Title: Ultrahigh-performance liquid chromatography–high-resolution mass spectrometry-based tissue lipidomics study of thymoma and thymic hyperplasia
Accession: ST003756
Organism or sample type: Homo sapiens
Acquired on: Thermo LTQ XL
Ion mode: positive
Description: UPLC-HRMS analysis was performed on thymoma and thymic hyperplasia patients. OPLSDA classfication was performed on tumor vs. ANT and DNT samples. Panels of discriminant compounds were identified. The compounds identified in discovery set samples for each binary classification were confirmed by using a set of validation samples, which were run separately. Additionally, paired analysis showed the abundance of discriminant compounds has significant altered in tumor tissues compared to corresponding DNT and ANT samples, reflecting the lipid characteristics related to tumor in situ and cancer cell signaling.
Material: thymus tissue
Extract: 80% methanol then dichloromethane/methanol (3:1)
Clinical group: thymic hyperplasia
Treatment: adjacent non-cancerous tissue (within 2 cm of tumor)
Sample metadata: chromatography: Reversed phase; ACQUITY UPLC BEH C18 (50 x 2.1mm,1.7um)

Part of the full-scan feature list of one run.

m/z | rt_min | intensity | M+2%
942.809 | 16.71 | 6.9e3 | -
1142.265 | 16.71 | 6.2e3 | -
196.900 | 16.71 | 6.1e3 | -
196.821 | 16.73 | 4.5e4 | -
273.493 | 16.73 | 2.9e4 | -
919.712 | 16.73 | 2.0e4 | 27
873.916 | 16.73 | 1.9e4 | -
429.144 | 16.73 | 1.8e4 | -
198.703 | 16.73 | 1.8e4 | -
899.912 | 16.73 | 1.7e4 | -
955.848 | 16.73 | 1.7e4 | -
846.702 | 16.73 | 1.6e4 | -
617.965 | 16.73 | 1.4e4 | -
898.581 | 16.73 | 1.3e4 | -
198.694 | 16.73 | 1.2e4 | -
927.849 | 16.73 | 1.1e4 | -
873.149 | 16.73 | 9.4e3 | -
241.395 | 16.73 | 8.9e3 | -
196.741 | 16.73 | 8.2e3 | -
384.935 | 16.73 | 7.6e3 | -
900.828 | 16.74 | 4.0e4 | -
872.688 | 16.74 | 3.2e4 | -
198.706 | 16.74 | 2.2e4 | -
926.771 | 16.74 | 2.1e4 | -
898.885 | 16.74 | 1.5e4 | -
910.781 | 16.74 | 1.2e4 | -
195.122 | 16.74 | 1.0e4 | -
190.732 | 16.74 | 4.8e3 | -
877.722 | 16.76 | 7.1e4 | 24
903.736 | 16.76 | 4.9e4 | -
100.313 | 16.76 | 2.4e4 | -
976.829 | 16.76 | 1.9e4 | -
103.204 | 16.76 | 8.0e3 | -
936.798 | 16.76 | 5.1e3 | -
178.037 | 16.76 | 4.3e3 | -
116.106 | 16.79 | 9.1e3 | -
378.999 | 16.79 | 6.2e3 | -
187.126 | 16.79 | 5.2e3 | -
836.752 | 16.80 | 1.3e4 | -
100.111 | 16.80 | 7.4e3 | -
114.065 | 16.80 | 5.5e3 | -
939.820 | 16.82 | 3.7e3 | -
236.113 | 16.82 | 3.5e3 | -
105.648 | 16.84 | 1.6e4 | -
114.091 | 16.84 | 6.5e3 | -
105.759 | 16.84 | 6.3e3 | -
891.739 | 16.84 | 5.9e3 | -
839.708 | 16.84 | 5.1e3 | -
186.043 | 16.84 | 4.5e3 | -
374.362 | 16.84 | 4.1e3 | -
158.964 | 16.84 | 3.9e3 | -
102.757 | 16.85 | 6.0e4 | -
102.869 | 16.85 | 3.7e4 | -
940.829 | 16.85 | 1.3e4 | -
105.983 | 16.85 | 1.1e4 | -
865.722 | 16.85 | 8.0e3 | -
101.648 | 16.85 | 6.8e3 | -
813.691 | 16.85 | 6.1e3 | -
945.726 | 16.85 | 4.9e3 | -
912.798 | 16.87 | 3.5e4 | -
105.872 | 16.87 | 2.2e4 | -
929.751 | 16.87 | 9.8e3 | -
104.114 | 16.87 | 6.0e3 | -
1159.058 | 16.87 | 4.2e3 | -
157.133 | 16.87 | 3.8e3 | -
324.216 | 16.89 | 6.2e4 | -
436.341 | 16.89 | 3.9e4 | -
544.455 | 16.89 | 5.0e3 | -
352.247 | 16.89 | 3.9e3 | -
307.054 | 16.89 | 3.4e3 | -
826.776 | 16.90 | 6.0e3 | -
171.185 | 16.90 | 4.5e3 | -
709.513 | 16.90 | 4.4e3 | -
134.986 | 16.90 | 4.0e3 | -
250.971 | 16.90 | 3.6e3 | -
118.122 | 16.93 | 3.8e3 | -
848.692 | 16.95 | 1.1e4 | -
848.801 | 16.96 | 7.2e4 | 22
848.735 | 16.96 | 5.6e4 | -
825.761 | 16.96 | 3.7e4 | -
875.687 | 16.96 | 2.6e4 | -
198.703 | 16.96 | 2.1e4 | -
601.486 | 16.96 | 1.0e4 | -
904.842 | 16.98 | 3.5e4 | -
273.493 | 16.98 | 3.3e4 | -
875.866 | 16.98 | 3.1e4 | -
225.203 | 16.98 | 3.1e4 | -
904.798 | 16.98 | 2.8e4 | -
218.950 | 16.98 | 2.3e4 | -
100.537 | 16.98 | 2.3e4 | -
852.775 | 16.98 | 1.8e4 | -
225.453 | 16.98 | 1.7e4 | -
874.363 | 16.98 | 1.6e4 | -
921.726 | 16.98 | 1.5e4 | -
218.824 | 16.98 | 1.5e4 | -
212.195 | 16.98 | 1.4e4 | -
221.915 | 16.98 | 1.3e4 | -
875.038 | 16.98 | 1.2e4 | -
875.107 | 16.98 | 1.2e4 | -
901.657 | 16.98 | 9.1e3 | -
869.699 | 16.98 | 8.5e3 | -
901.635 | 16.98 | 8.5e3 | -
858.767 | 16.98 | 7.0e3 | -
875.848 | 16.99 | 5.3e4 | -
196.817 | 16.99 | 5.0e4 | -
218.699 | 16.99 | 4.9e4 | -
880.740 | 16.99 | 4.4e4 | -
198.708 | 16.99 | 2.7e4 | -
874.558 | 16.99 | 2.5e4 | -
896.714 | 16.99 | 2.0e4 | -
874.989 | 16.99 | 1.9e4 | -
875.620 | 16.99 | 1.8e4 | -
875.654 | 16.99 | 1.8e4 | -
874.509 | 16.99 | 1.6e4 | -
901.007 | 16.99 | 1.6e4 | -
875.051 | 16.99 | 1.3e4 | -
874.418 | 16.99 | 1.2e4 | -
876.074 | 16.99 | 1.1e4 | -
874.405 | 16.99 | 9.4e3 | -
198.714 | 16.99 | 8.9e3 | -
212.446 | 16.99 | 8.6e3 | -
839.744 | 16.99 | 8.5e3 | -
875.095 | 16.99 | 8.1e3 | -
827.709 | 16.99 | 7.8e3 | -
524.451 | 16.99 | 7.5e3 | -
312.016 | 16.99 | 6.1e3 | -
223.148 | 16.99 | 5.9e3 | -
905.752 | 17.01 | 4.4e4 | 21
900.743 | 17.01 | 4.4e4 | 34
900.886 | 17.01 | 4.1e4 | -
900.707 | 17.01 | 3.1e4 | -
900.912 | 17.01 | 2.9e4 | -
900.682 | 17.01 | 2.5e4 | -
900.952 | 17.01 | 2.3e4 | -
875.932 | 17.01 | 1.8e4 | -
874.525 | 17.01 | 1.7e4 | -
198.700 | 17.01 | 1.7e4 | -
876.021 | 17.01 | 1.6e4 | -
922.729 | 17.01 | 1.6e4 | -
900.564 | 17.01 | 1.3e4 | -
794.831 | 17.01 | 9.2e3 | -
1142.271 | 17.01 | 9.1e3 | -
928.772 | 17.01 | 7.0e3 | -
222.038 | 17.01 | 7.0e3 | -
874.678 | 17.02 | 4.2e4 | -
283.741 | 17.02 | 4.0e4 | -
198.705 | 17.02 | 2.9e4 | -
874.942 | 17.02 | 2.7e4 | -
874.639 | 17.02 | 2.4e4 | -
794.814 | 17.02 | 2.0e4 | -
957.862 | 17.02 | 2.0e4 | -
874.614 | 17.02 | 2.0e4 | -
903.853 | 17.02 | 1.8e4 | -
906.825 | 17.02 | 1.5e4 | -
958.878 | 17.02 | 1.4e4 | -
830.757 | 17.02 | 1.0e4 | -
196.820 | 17.04 | 4.2e4 | -
895.712 | 17.04 | 3.1e4 | -
853.724 | 17.04 | 2.1e4 | -
856.774 | 17.04 | 1.8e4 | -
823.780 | 17.04 | 1.4e4 | -
196.738 | 17.04 | 1.0e4 | -
487.037 | 17.04 | 9.8e3 | -
577.482 | 17.04 | 9.7e3 | -
360.361 | 17.05 | 7.1e3 | -
102.981 | 17.07 | 3.3e4 | -
302.305 | 17.07 | 5.2e3 | -
384.934 | 17.07 | 5.2e3 | -
896.768 | 17.08 | 1.1e4 | -
840.790 | 17.08 | 8.4e3 | -
792.705 | 17.08 | 4.9e3 | -
978.844 | 17.10 | 1.4e4 | -
870.754 | 17.10 | 7.2e3 | -
795.725 | 17.10 | 5.7e3 | -
780.704 | 17.10 | 4.2e3 | -
112.075 | 17.10 | 4.0e3 | -
118.122 | 17.10 | 3.7e3 | -
884.802 | 17.10 | 3.6e3 | -
914.814 | 17.11 | 6.4e4 | -
980.860 | 17.11 | 3.5e4 | 30
867.738 | 17.11 | 7.6e3 | -
832.773 | 17.11 | 6.8e3 | -
894.756 | 17.11 | 5.4e3 | -
516.424 | 17.11 | 5.2e3 | -
101.872 | 17.13 | 1.2e4 | -
141.113 | 17.13 | 7.8e3 | -
841.724 | 17.13 | 5.5e3 | -
893.751 | 17.13 | 5.4e3 | -
173.201 | 17.13 | 4.5e3 | -
709.514 | 17.13 | 4.3e3 | -
250.972 | 17.13 | 4.2e3 | -
265.008 | 17.13 | 4.0e3 | -
304.299 | 17.13 | 3.6e3 | -
324.216 | 17.15 | 6.7e4 | -
436.341 | 17.15 | 4.5e4 | -
942.844 | 17.15 | 2.5e4 | 18
890.838 | 17.15 | 1.0e4 | -
143.154 | 17.15 | 6.6e3 | -
171.185 | 17.15 | 6.4e3 | -
113.070 | 17.15 | 4.9e3 | -
886.820 | 17.15 | 3.7e3 | -
862.820 | 17.15 | 3.5e3 | -
196.825 | 17.16 | 1.3e4 | -
829.723 | 17.16 | 1.2e4 | -
236.112 | 17.16 | 4.0e3 | -
940.828 | 17.16 | 4.0e3 | -
845.699 | 17.16 | 4.0e3 | -
352.247 | 17.16 | 3.8e3 | -
883.793 | 17.16 | 3.4e3 | -
151.061 | 17.16 | 3.3e3 | -
318.943 | 17.16 | 3.3e3 | -
116.143 | 17.18 | 5.7e4 | -
100.111 | 17.18 | 7.9e3 | -
464.371 | 17.18 | 3.8e3 | -
134.986 | 17.20 | 4.8e3 | -
103.541 | 17.21 | 6.9e4 | -
100.761 | 17.23 | 2.2e4 | -
902.973 | 17.23 | 1.1e4 | -
877.725 | 17.24 | 4.0e4 | -
877.885 | 17.24 | 2.9e4 | -
196.823 | 17.24 | 2.5e4 | -
903.904 | 17.24 | 2.3e4 | 45
905.801 | 17.24 | 1.9e4 | -
225.707 | 17.24 | 1.9e4 | -
930.811 | 17.24 | 1.6e4 | -
930.884 | 17.24 | 1.4e4 | -
850.709 | 17.24 | 1.4e4 | -
877.953 | 17.24 | 1.2e4 | -
222.419 | 17.24 | 9.0e3 | -
359.370 | 17.24 | 5.5e3 | -
934.874 | 17.24 | 5.0e3 | -
219.203 | 17.26 | 2.8e4 | -
198.708 | 17.26 | 1.9e4 | -
103.316 | 17.26 | 1.9e4 | -
851.764 | 17.26 | 1.7e4 | -
219.454 | 17.26 | 1.5e4 | -
877.911 | 17.26 | 1.4e4 | -
198.710 | 17.26 | 1.4e4 | -
881.824 | 17.26 | 1.3e4 | -
960.894 | 17.26 | 1.0e4 | -
903.945 | 17.26 | 9.4e3 | -
603.498 | 17.26 | 7.7e3 | -
219.328 | 17.26 | 7.2e3 | -
920.823 | 17.26 | 6.6e3 | -
910.818 | 17.26 | 6.0e3 | -
577.488 | 17.26 | 5.7e3 | -
908.798 | 17.26 | 5.6e3 | -
946.838 | 17.26 | 5.5e3 | -
222.542 | 17.26 | 5.0e3 | -
103.540 | 17.27 | 7.3e4 | -
881.754 | 17.27 | 5.6e4 | 23
283.741 | 17.27 | 2.8e4 | -
877.935 | 17.27 | 1.7e4 | -
876.572 | 17.27 | 1.4e4 | -
794.824 | 17.27 | 1.4e4 | -
225.957 | 17.27 | 1.3e4 | -
603.486 | 17.27 | 1.0e4 | -
617.927 | 17.27 | 1.0e4 | -
212.699 | 17.27 | 8.2e3 | -
256.175 | 17.27 | 7.3e3 | -
315.271 | 17.27 | 7.1e3 | -
903.688 | 17.27 | 7.1e3 | -
861.786 | 17.27 | 4.4e3 | -
907.767 | 17.29 | 4.3e4 | 19
876.882 | 17.29 | 3.9e4 | 31
902.896 | 17.29 | 2.6e4 | -
855.739 | 17.29 | 2.4e4 | -
273.493 | 17.29 | 2.2e4 | -
198.705 | 17.29 | 2.1e4 | -
897.728 | 17.29 | 1.9e4 | -
876.699 | 17.29 | 1.7e4 | -
923.743 | 17.29 | 1.6e4 | -
904.918 | 17.29 | 1.5e4 | -
429.117 | 17.29 | 1.4e4 | -
928.858 | 17.29 | 1.1e4 | -
854.793 | 17.29 | 9.8e3 | -
902.627 | 17.29 | 8.2e3 | -
241.379 | 17.29 | 5.9e3 | -
320.974 | 17.29 | 4.8e3 | -
858.790 | 17.30 | 3.3e4 | -
167.154 | 17.30 | 1.5e4 | -
902.708 | 17.30 | 1.4e4 | -
959.880 | 17.30 | 1.4e4 | -
902.917 | 17.30 | 1.3e4 | -
902.939 | 17.30 | 1.3e4 | -
930.800 | 17.30 | 1.2e4 | -
198.713 | 17.30 | 1.1e4 | -
850.724 | 17.30 | 1.0e4 | -
884.803 | 17.30 | 9.1e3 | -
223.148 | 17.30 | 7.7e3 | -
806.759 | 17.30 | 7.2e3 | -
198.699 | 17.30 | 7.1e3 | -
871.715 | 17.30 | 6.4e3 | -
100.075 | 17.30 | 4.0e3 | -
832.774 | 17.32 | 2.0e4 | -
198.703 | 17.32 | 1.2e4 | -
860.770 | 17.32 | 8.3e3 | -
986.910 | 17.32 | 5.9e3 | -
502.291 | 17.33 | 2.5e4 | -
196.817 | 17.33 | 2.1e4 | -
784.752 | 17.33 | 2.1e4 | -
980.860 | 17.33 | 1.0e4 | -
886.819 | 17.33 | 1.0e4 | -
794.810 | 17.33 | 7.6e3 | -
758.736 | 17.33 | 4.1e3 | -
829.722 | 17.35 | 4.2e3 | -
982.877 | 17.37 | 1.4e4 | -
860.805 | 17.38 | 2.1e4 | -
834.789 | 17.38 | 1.4e4 | -
808.772 | 17.38 | 8.1e3 | -
700.525 | 17.38 | 8.0e3 | -
888.835 | 17.38 | 7.4e3 | -
916.830 | 17.40 | 6.5e4 | -
944.860 | 17.40 | 3.2e4 | 12
478.291 | 17.40 | 2.1e4 | -
895.769 | 17.40 | 4.5e3 | -
876.754 | 17.40 | 4.4e3 | -
836.806 | 17.41 | 4.8e3 | -
921.866 | 17.41 | 4.1e3 | -
857.754 | 17.43 | 1.9e4 | 21
778.762 | 17.43 | 4.9e3 | -
196.824 | 17.45 | 9.3e3 | -
873.728 | 17.45 | 5.3e3 | -
942.845 | 17.48 | 5.3e3 | -
985.896 | 17.50 | 1.0e4 | -
930.807 | 17.50 | 3.9e3 | -
103.541 | 17.52 | 2.4e4 | -
935.799 | 17.52 | 6.2e3 | -
143.154 | 17.52 | 6.0e3 | -
951.774 | 17.52 | 4.1e3 | -
103.764 | 17.53 | 5.7e4 | -
883.769 | 17.53 | 1.5e4 | 26
103.876 | 17.53 | 1.2e4 | -
925.758 | 17.53 | 1.2e4 | 40
906.813 | 17.53 | 9.1e3 | -
106.543 | 17.53 | 7.1e3 | -
933.897 | 17.53 | 5.8e3 | -
226.211 | 17.53 | 5.8e3 | -
965.438 | 17.53 | 3.7e3 | -
989.924 | 17.53 | 3.3e3 | -
909.785 | 17.55 | 3.5e4 | 22
905.865 | 17.55 | 1.6e4 | -
879.851 | 17.55 | 6.7e3 | -
429.086 | 17.55 | 4.7e3 | -
930.887 | 17.55 | 3.4e3 | -
617.882 | 17.55 | 3.3e3 | -
860.804 | 17.56 | 1.5e4 | -
909.855 | 17.56 | 1.1e4 | -
932.829 | 17.56 | 7.9e3 | -
899.743 | 17.56 | 4.7e3 | -
887.823 | 17.56 | 4.4e3 | -
904.953 | 17.56 | 4.2e3 | -
984.892 | 17.58 | 1.4e4 | -
752.556 | 17.58 | 9.9e3 | -
794.806 | 17.58 | 4.8e3 | -
502.291 | 17.60 | 2.5e4 | -
480.306 | 17.60 | 6.8e3 | -
812.782 | 17.60 | 3.8e3 | -
786.767 | 17.61 | 3.2e4 | 16
866.815 | 17.61 | 2.9e4 | -
888.834 | 17.61 | 1.0e4 | -
167.154 | 17.61 | 7.6e3 | -
702.541 | 17.61 | 3.8e3 | -
862.819 | 17.63 | 1.6e4 | -
760.752 | 17.63 | 1.1e4 | -
890.850 | 17.63 | 9.8e3 | -
916.865 | 17.63 | 4.2e3 | -
853.828 | 17.63 | 3.8e3 | -
918.845 | 17.65 | 3.2e4 | -
478.290 | 17.65 | 1.1e4 | -
892.830 | 17.66 | 4.6e4 | -
920.861 | 17.66 | 3.0e4 | 15
946.876 | 17.66 | 2.0e4 | -
836.804 | 17.66 | 1.2e4 | -
864.835 | 17.66 | 9.0e3 | -
728.556 | 17.66 | 6.7e3 | -
945.865 | 17.66 | 4.8e3 | -
196.822 | 17.68 | 7.3e3 | -
100.986 | 17.70 | 2.7e4 | -
101.098 | 17.70 | 1.5e4 | -
885.786 | 17.70 | 1.0e4 | 21
121.119 | 17.70 | 7.2e3 | -
806.793 | 17.72 | 6.9e3 | -
958.877 | 17.77 | 5.3e4 | -
103.764 | 17.77 | 5.7e3 | -
986.908 | 17.79 | 3.2e4 | 18
103.653 | 17.79 | 1.5e4 | -
196.816 | 17.79 | 7.4e3 | -
106.767 | 17.79 | 4.4e3 | -
937.816 | 17.79 | 4.2e3 | -
909.842 | 17.79 | 3.6e3 | -
100.762 | 17.80 | 3.1e4 | -
103.877 | 17.80 | 2.1e4 | -
100.874 | 17.80 | 1.6e4 | -
103.988 | 17.80 | 9.4e3 | -
911.799 | 17.80 | 8.9e3 | -
937.883 | 17.80 | 5.8e3 | -
121.120 | 17.82 | 7.3e3 | -
196.820 | 17.86 | 6.5e3 | -
103.130 | 17.88 | 4.0e4 | -
814.797 | 17.88 | 3.8e3 | -
864.833 | 17.89 | 6.2e3 | -
950.897 | 17.89 | 3.5e3 | -
892.867 | 17.91 | 4.6e3 | -
